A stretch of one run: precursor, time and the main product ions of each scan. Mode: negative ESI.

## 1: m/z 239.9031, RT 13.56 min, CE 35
# above 33% of base peak
71.075; 63.483; 57.747; 65.124; 69.143; 67.102; 72.403; 92.311; 70.716; 117.225; 74.317; 96.791; 115.443; 182.484; 119.030

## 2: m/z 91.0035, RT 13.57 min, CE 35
# above 33% of base peak
61.305; 63.191; 55.744

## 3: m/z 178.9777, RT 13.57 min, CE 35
# above 33% of base peak
134.988; 90.998
# 8-33%
94.993; 178.977

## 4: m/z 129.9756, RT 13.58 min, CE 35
# above 33% of base peak
61.988

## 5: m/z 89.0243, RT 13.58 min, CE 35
# above 33% of base peak
89.024
# 8-33%
68.470; 50.628; 52.316

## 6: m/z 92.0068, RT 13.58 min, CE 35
# above 33% of base peak
80.338; 90.484; 54.864; 87.773

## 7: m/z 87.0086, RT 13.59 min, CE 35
# above 33% of base peak
50.576; 67.514; 64.345; 69.887

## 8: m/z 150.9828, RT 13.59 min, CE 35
# above 33% of base peak
106.993; 63.003; 69.954; 106.086
# 8-33%
94.992

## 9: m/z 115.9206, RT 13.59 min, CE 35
# above 33% of base peak
112.553; 68.250; 70.936; 50.479; 53.941

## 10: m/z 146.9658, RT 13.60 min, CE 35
# above 33% of base peak
61.988

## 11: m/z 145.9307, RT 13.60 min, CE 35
# above 33% of base peak
61.988; 58.069; 86.391; 53.404
# 8-33%
74.308; 101.268; 64.073; 95.332

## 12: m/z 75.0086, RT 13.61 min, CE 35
# above 33% of base peak
75.008
# 8-33%
55.926; 53.161; 66.003; 70.716; 62.928; 55.269

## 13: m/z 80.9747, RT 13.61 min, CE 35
# above 33% of base peak
61.901; 77.788; 54.921; 50.718

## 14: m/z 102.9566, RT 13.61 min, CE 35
# above 33% of base peak
58.043; 66.448; 72.680; 93.390; 60.390; 67.227

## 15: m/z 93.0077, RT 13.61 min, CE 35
# above 33% of base peak
66.464; 53.589; 74.505; 64.622; 68.113; 63.234; 53.511

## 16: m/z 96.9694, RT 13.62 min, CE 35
# above 33% of base peak
78.959; 79.957
# below 8%
69.020; 66.995

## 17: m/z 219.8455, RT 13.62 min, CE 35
# above 33% of base peak
129.867; 150.000; 99.028; 150.007

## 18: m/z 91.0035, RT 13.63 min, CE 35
# above 33% of base peak
60.492; 61.822; 62.327; 61.620; 58.895; 83.142; 79.988; 57.600

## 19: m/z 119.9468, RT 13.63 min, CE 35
# above 33% of base peak
61.988
# 8-33%
56.994; 51.024; 69.019; 62.885; 63.006; 108.083; 110.029

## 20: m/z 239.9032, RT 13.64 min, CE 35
# above 33% of base peak
66.743; 94.315; 68.147; 232.857; 100.689; 220.560; 61.239; 60.636; 181.376; 87.154; 213.782

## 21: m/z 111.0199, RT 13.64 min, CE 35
# above 33% of base peak
78.958; 91.660; 82.190; 92.282; 54.644; 100.717; 56.677; 57.412; 100.086

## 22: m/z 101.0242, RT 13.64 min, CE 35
# above 33% of base peak
87.374; 67.324; 88.648; 73.498; 89.334

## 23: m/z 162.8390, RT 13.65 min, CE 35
# above 33% of base peak
162.839; 78.044; 102.040; 139.172; 71.067; 73.930

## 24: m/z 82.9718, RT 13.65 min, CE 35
# above 33% of base peak
67.464; 61.491

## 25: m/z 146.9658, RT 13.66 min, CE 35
# above 33% of base peak
61.988

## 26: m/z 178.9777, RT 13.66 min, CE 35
# above 33% of base peak
134.988; 90.998
# 8-33%
178.977
# below 8%
94.993; 65.037; 82.901; 94.914; 63.083

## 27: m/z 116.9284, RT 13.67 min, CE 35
# above 33% of base peak
99.925; 116.928
# 8-33%
73.029
# below 8%
102.142; 73.031

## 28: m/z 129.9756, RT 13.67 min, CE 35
# above 33% of base peak
61.988

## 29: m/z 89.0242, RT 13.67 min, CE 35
# above 33% of base peak
89.024
# 8-33%
64.045; 67.397; 54.519

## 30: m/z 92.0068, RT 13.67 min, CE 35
# above 33% of base peak
76.241; 70.620; 51.488; 71.848; 51.237; 51.329; 50.475

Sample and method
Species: Vibrio cholerae
Instrument: Thermo Fusion Orbitrap
Sample: strain: N16961 background; method: rp neg; material: bacterial cells; sample source: Bacterial origin; factor: mutanat
Study: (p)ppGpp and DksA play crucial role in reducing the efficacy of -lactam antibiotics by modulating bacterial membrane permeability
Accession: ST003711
